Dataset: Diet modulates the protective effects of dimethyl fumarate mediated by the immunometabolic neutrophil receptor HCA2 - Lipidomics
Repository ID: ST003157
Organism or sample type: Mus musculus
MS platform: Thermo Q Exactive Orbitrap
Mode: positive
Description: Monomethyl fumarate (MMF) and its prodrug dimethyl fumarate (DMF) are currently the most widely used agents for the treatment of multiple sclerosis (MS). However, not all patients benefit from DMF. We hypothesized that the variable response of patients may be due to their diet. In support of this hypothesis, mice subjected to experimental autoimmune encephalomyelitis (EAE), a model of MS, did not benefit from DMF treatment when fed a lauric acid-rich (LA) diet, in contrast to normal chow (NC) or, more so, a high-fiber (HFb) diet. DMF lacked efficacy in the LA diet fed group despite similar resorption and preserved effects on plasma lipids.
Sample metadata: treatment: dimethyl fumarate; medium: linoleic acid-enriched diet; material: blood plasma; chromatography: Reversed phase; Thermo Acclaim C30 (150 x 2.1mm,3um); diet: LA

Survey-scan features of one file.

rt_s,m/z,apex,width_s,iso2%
878,640.623,2.6e6,12,-
878,1186.018,1.7e6,12,-
878,313.273,1.7e6,12,-
878,752.639,1.3e6,18,-
878,889.639,1.1e6,18,-
878,685.498,1.1e6,12,-
878,1008.702,9.5e5,12,-
878,770.647,8.9e5,32,-
878,627.534,7.1e5,15,-
878,622.612,6.7e5,12,-
878,770.603,6.4e5,36,-
878,774.540,5.6e5,15,-
878,595.528,5.1e5,12,-
878,957.626,4.5e5,15,-
878,590.586,3.8e5,15,-
878,798.600,2.7e5,15,-
881,806.605,1.0e7,16,14
881,1238.049,4.9e6,12,-
881,339.289,4.6e6,16,-
881,828.587,1.8e6,12,-
881,662.571,1.3e6,15,-
881,665.585,1.2e6,12,-
881,752.556,1.1e6,15,-
881,621.545,1.1e6,16,-
881,617.584,4.8e5,12,-
881,589.555,4.7e5,15,-
884,656.581,1.2e7,12,12
884,669.576,2.3e6,12,-
884,702.495,9.2e5,9,-
884,1160.009,8.6e5,12,-
884,995.718,4.4e5,18,-
884,630.614,3.6e5,18,-
884,864.608,2.9e5,15,-
886,1259.996,4.2e6,12,-
886,796.618,2.2e6,23,-
886,854.662,1.3e6,23,-
886,794.642,1.1e6,39,-
886,808.665,5.9e5,12,-
886,685.551,5.7e5,113,-
886,1243.078,5.0e5,16,-
890,1456.201,7.8e6,10,51
890,780.589,7.8e6,13,-
890,846.632,6.4e6,17,-
890,828.645,4.8e6,32,13
890,972.645,1.5e6,24,-
890,872.649,1.4e6,23,-
890,917.671,1.4e6,20,-
890,1039.628,1.1e6,33,-
890,920.643,1.1e6,24,-
890,916.678,9.3e5,20,-
890,893.623,8.2e5,21,-
890,1311.999,4.9e5,20,-
890,985.657,4.3e5,24,-
890,961.611,3.6e5,24,-
890,829.679,3.4e5,9,-
893,1242.004,1.3e7,10,-
893,1446.182,1.2e7,14,48
893,1648.844,9.3e6,10,-
893,1243.508,7.8e6,10,-
893,1276.498,7.0e6,14,-
893,851.637,4.2e6,18,24
893,1716.329,4.1e6,14,-
893,876.682,3.6e6,18,17
893,836.165,2.7e6,14,-
893,1637.334,2.7e6,10,-
893,1593.264,2.6e6,21,-
893,1637.853,2.6e6,10,-
893,776.591,2.4e6,18,-
893,744.626,2.2e6,21,-
893,795.674,2.2e6,18,-
893,1595.268,1.4e6,14,-
893,1659.309,1.1e6,14,-
893,872.731,1.0e6,14,-
893,1284.496,9.6e5,10,-
893,1664.326,8.4e5,14,-
893,1271.486,7.4e5,20,-
893,1677.316,7.1e5,14,-
893,1692.328,5.2e5,20,-
893,718.610,5.2e5,20,-
893,256.299,5.1e5,51,-
897,1506.900,9.2e6,17,48
897,467.409,4.7e6,14,-
897,962.719,4.4e6,14,-
897,1578.123,2.7e6,14,-
897,383.314,1.6e6,14,-
897,1545.266,1.4e6,17,-
897,1466.907,1.2e6,11,-
897,897.636,4.2e5,24,-
897,1180.669,3.9e5,18,-
900,772.274,1.3e7,11,59
900,732.589,5.1e6,15,13
900,971.640,2.4e6,29,-
900,1653.311,2.1e6,17,-
900,1631.330,2.0e6,15,-
900,591.571,2.0e6,15,-
900,1455.258,1.1e6,17,-
900,1635.319,1.1e6,17,-
900,602.587,9.9e5,14,-
900,585.429,8.6e5,11,-
900,1278.492,7.8e5,17,-
900,1483.223,7.3e5,11,-
900,1270.041,7.1e5,11,-
900,782.649,7.0e5,11,-
900,904.153,5.3e5,14,-
900,1472.199,5.0e5,14,-
900,1482.216,4.7e5,14,-
900,761.626,4.6e5,59,-
900,973.649,3.3e5,21,-
904,654.567,4.1e6,31,-
904,994.725,1.3e6,10,-
904,1603.306,1.1e6,24,59
904,890.663,9.9e5,17,-
904,978.746,7.2e5,14,-
904,754.571,6.3e5,24,-
904,1607.280,4.1e5,16,-
904,855.605,2.5e5,23,-
907,812.615,1.2e7,20,-
907,842.662,8.6e6,27,16
907,1622.330,3.3e6,16,-
907,906.617,2.8e6,26,16
907,1625.287,2.5e6,17,-
907,864.645,1.8e6,20,-
907,880.602,1.5e6,16,-
907,1281.842,1.2e6,14,-
907,616.564,1.0e6,13,-
907,576.571,8.2e5,13,-
907,1577.291,4.7e5,13,-
907,771.641,4.7e5,13,-
907,1230.478,4.6e5,20,-
907,824.137,4.4e5,16,-
907,828.677,3.7e5,19,-
907,1459.169,3.4e5,13,-
907,571.551,2.6e5,51,-
910,877.639,5.4e6,16,15
910,756.591,2.4e6,13,-
910,1596.313,2.3e6,13,-
910,643.528,1.9e6,19,-
910,819.695,1.6e6,13,-
910,945.627,1.3e6,16,22
910,1430.187,1.0e6,30,-
910,825.622,9.6e5,16,-
910,1013.614,8.2e5,19,-
910,894.631,8.1e5,23,-
910,750.576,6.0e5,12,-
910,1569.268,5.1e5,19,-
910,1600.271,4.9e5,24,-
910,810.154,4.7e5,10,-
910,762.634,2.7e5,40,-
910,894.558,2.2e5,19,-
914,800.653,1.0e7,19,12
914,782.608,6.6e6,12,13
914,822.634,2.3e6,19,-
914,641.587,1.8e6,12,-
914,670.635,1.5e6,12,-
914,804.587,1.1e6,12,-
914,854.666,1.0e6,16,-
914,787.731,6.6e5,19,-
914,826.569,5.5e5,16,-
914,974.608,4.4e5,25,-
914,1081.601,4.2e5,19,-
914,867.609,4.2e5,12,-
914,675.495,4.1e5,23,-
914,656.574,4.0e5,16,-
914,652.625,4.0e5,19,-
914,437.362,3.9e5,19,-
914,923.605,2.6e5,25,-
914,1658.319,2.4e5,24,-
914,495.441,2.3e5,13,-
917,1642.339,7.2e6,13,64
917,1619.328,5.9e6,13,-
917,659.523,5.2e6,27,9
917,669.543,4.1e6,16,12
917,892.680,3.9e6,16,19
917,668.596,3.3e6,13,11
917,1648.301,3.2e6,9,70
917,612.608,2.9e6,12,-
917,628.603,1.9e6,9,-
917,900.651,1.4e6,12,-
917,664.588,1.3e6,13,-
917,648.629,1.2e6,9,-
917,1469.196,1.1e6,9,48
917,646.613,9.4e5,9,-
917,914.663,7.9e5,16,-
917,1632.303,6.3e5,16,-
917,861.684,5.4e5,25,-
917,600.607,4.0e5,9,-
917,1444.184,3.8e5,9,-
917,754.656,3.6e5,21,-
917,1688.316,3.5e5,9,-
917,1486.184,3.4e5,16,-
917,782.684,3.0e5,24,-
917,264.268,2.9e5,20,-
917,800.621,2.3e5,24,-
917,339.289,2.3e5,13,-
919,685.538,8.6e6,12,10
919,680.583,5.3e6,12,12
919,839.698,2.7e6,21,13
919,1495.213,1.2e6,12,-
919,519.441,1.1e6,9,-
919,1195.842,8.8e5,12,-
919,701.513,5.9e5,15,-
919,1217.824,5.8e5,12,-
919,774.602,5.4e5,15,-
919,1036.625,5.2e5,12,-
919,869.731,4.6e5,12,-
919,708.615,4.0e5,9,-
919,463.378,3.5e5,9,-
919,890.622,3.5e5,12,-
919,1212.873,2.8e5,12,-
919,989.740,2.8e5,12,-
919,693.543,2.7e5,9,-
919,1104.614,2.5e5,12,-
923,996.744,1.1e6,12,24
926,920.711,2.9e5,11,-
926,664.567,2.7e5,12,-
928,529.462,3.7e6,14,9
928,671.524,2.8e6,11,-
928,758.608,2.7e6,14,11
928,666.568,1.7e6,11,-
928,806.611,1.3e6,14,-
928,569.455,1.2e6,11,-
928,642.583,9.4e5,11,-
928,617.588,8.3e5,14,-
928,545.457,7.0e5,11,-
928,473.399,5.4e5,11,-
928,780.590,5.4e5,14,-
928,555.582,4.3e5,11,-
928,694.598,3.7e5,11,-
928,802.574,3.3e5,14,-
928,828.588,2.6e5,14,-
931,784.668,1.3e7,14,15
931,604.604,6.9e6,14,10
931,866.664,4.2e6,16,-
931,970.728,1.7e6,11,21
931,1590.311,1.5e6,11,54
931,586.593,1.0e6,11,-
931,888.647,7.8e5,14,-
931,874.632,6.8e5,11,18
931,622.614,4.5e5,16,-
931,602.588,3.7e5,11,-
931,1010.612,3.1e5,11,-
931,992.709,2.7e5,11,-
931,620.598,2.4e5,11,-
934,906.261,4.0e6,11,74
934,850.669,3.5e6,20,-
934,695.560,1.9e6,11,14
934,654.641,1.6e6,11,-
934,690.604,6.9e5,11,-
934,872.651,6.8e5,16,-
934,631.528,5.3e5,13,-
934,636.630,3.4e5,11,-
934,1020.765,2.9e5,13,-
934,1108.623,2.7e5,17,-
934,1175.605,2.4e5,19,-
934,562.520,2.2e5,11,-
934,956.634,2.2e5,16,-
937,837.679,5.1e6,15,23
937,903.656,2.6e6,17,-
937,971.644,9.7e5,15,-
937,657.544,5.7e5,15,-
937,1040.634,3.5e5,17,-
937,973.658,3.2e5,20,-
937,813.751,2.3e5,18,-
940,647.521,5.1e6,13,9
940,868.680,3.9e6,27,16
940,642.568,2.2e6,12,8
940,827.672,1.4e6,13,-
940,663.497,4.6e5,10,-
940,753.615,4.1e5,10,-
940,750.409,3.3e5,11,64
940,864.687,3.0e5,19,-
940,758.643,2.4e5,17,-
940,644.603,2.2e5,21,-
942,711.556,1.0e6,14,13
942,685.438,4.1e5,17,-
942,900.685,2.3e5,35,-
943,1498.940,1.2e6,11,35
943,814.635,6.5e5,37,-
943,1520.921,6.2e5,11,39
943,706.600,5.1e5,14,13
943,1515.967,5.0e5,11,42
943,618.581,4.1e5,11,-
943,596.599,2.6e5,11,-
943,1339.885,2.2e5,11,-
948,688.624,4.8e6,13,10
948,666.641,4.1e6,13,12
948,761.570,1.6e6,9,14
948,808.624,1.1e6,21,-
948,972.745,6.5e5,12,20
948,593.600,6.2e5,12,-
948,648.630,5.2e5,24,-
948,917.673,4.5e5,16,-
948,988.740,4.5e5,11,24
948,811.668,3.9e5,24,-
948,615.582,3.3e5,12,-
948,777.545,3.0e5,9,-
948,946.729,2.7e5,12,-
948,830.605,2.3e5,17,-
951,827.703,6.2e6,16,16
951,789.686,2.2e6,16,13
951,832.666,2.0e6,12,-
951,656.598,1.7e6,12,-
951,849.685,1.4e6,19,-
951,784.625,1.3e6,14,-
951,756.616,1.2e6,12,-
951,992.765,7.2e5,12,-
951,792.673,6.0e5,12,-
951,1014.747,4.9e5,12,19
951,810.686,4.6e5,12,-
951,752.621,3.9e5,9,-
951,643.605,3.3e5,14,-
953,834.680,9.3e5,12,-
953,616.605,6.6e5,12,-
953,634.615,4.4e5,12,-
953,796.669,3.6e5,15,-
953,596.545,3.6e5,11,-
953,841.719,3.2e5,18,-
953,650.647,3.0e5,10,-
953,812.704,2.3e5,10,-
955,618.528,2.6e5,11,-
958,662.607,3.7e6,13,9
958,640.625,3.5e6,13,10
958,669.544,7.2e5,15,-
958,622.614,6.4e5,13,25
958,619.604,5.3e5,15,-
958,918.698,2.2e5,16,-
959,746.607,1.5e6,19,-
959,902.701,9.4e5,17,-
959,804.649,6.9e5,17,-
959,874.668,4.7e5,27,-
959,705.502,4.0e5,30,-
959,768.590,3.1e5,21,26
959,857.686,2.8e5,17,-
963,833.711,2.6e6,15,14
963,684.651,2.3e6,10,10
963,846.706,1.7e6,10,18
963,782.608,1.3e6,13,-
963,733.596,1.0e6,12,10
963,855.694,9.3e5,12,-
963,801.765,7.0e5,16,-
963,801.625,6.5e5,12,-
963,1463.284,6.0e5,10,43
963,798.683,5.0e5,13,-
963,764.592,4.7e5,14,-
963,728.641,4.2e5,12,-
963,808.663,3.9e5,12,-
963,1670.366,3.9e5,9,-
963,924.684,3.3e5,13,-
963,677.548,3.0e5,13,-
963,852.645,2.8e5,19,-
963,996.740,2.7e5,11,-
963,895.700,2.7e5,21,-
963,1177.623,2.5e5,16,-
966,891.655,6.4e6,14,14
966,959.643,2.1e6,16,15
966,1027.630,1.3e6,16,19
966,1624.344,9.8e5,11,57
966,1095.618,9.6e5,16,16
966,839.638,7.6e5,14,-
966,908.645,7.1e5,16,15
966,964.738,6.6e5,13,16
966,630.580,5.8e5,16,-
966,881.626,5.7e5,16,38
966,905.671,5.2e5,14,-
966,1163.606,4.7e5,17,25
966,1041.646,4.3e5,16,-
966,824.168,3.9e5,11,-
966,973.659,3.7e5,16,-
966,1109.634,3.2e5,16,-
966,517.462,3.0e5,10,-
966,1224.506,3.0e5,11,-
966,949.613,2.9e5,17,47
966,1231.593,2.7e5,17,-
966,731.581,2.7e5,23,-
966,1602.360,2.6e5,11,-
966,1017.601,2.3e5,16,51
966,1044.619,2.3e5,16,-
968,830.663,1.3e6,34,-
968,827.671,7.6e5,22,-
968,976.631,3.3e5,16,19
968,590.588,2.9e5,16,-
970,760.586,1.3e7,8,13
970,786.602,1.2e7,8,-
970,846.293,6.6e6,9,71
970,784.586,2.9e6,8,-
970,811.604,2.0e6,8,-
970,834.599,1.0e6,8,-
970,734.569,3.6e5,8,-
970,837.619,3.5e5,15,-
970,876.572,2.3e5,17,-
975,645.543,1.7e6,19,-
975,1621.342,2.9e5,6,-
978,618.617,6.1e6,11,-
978,732.613,4.1e6,11,-
978,737.569,2.8e6,9,-
978,1310.102,2.8e6,10,-
978,1258.075,2.4e6,10,36
978,671.557,2.1e6,9,-
978,810.636,1.4e6,16,-
978,876.683,1.3e6,22,-
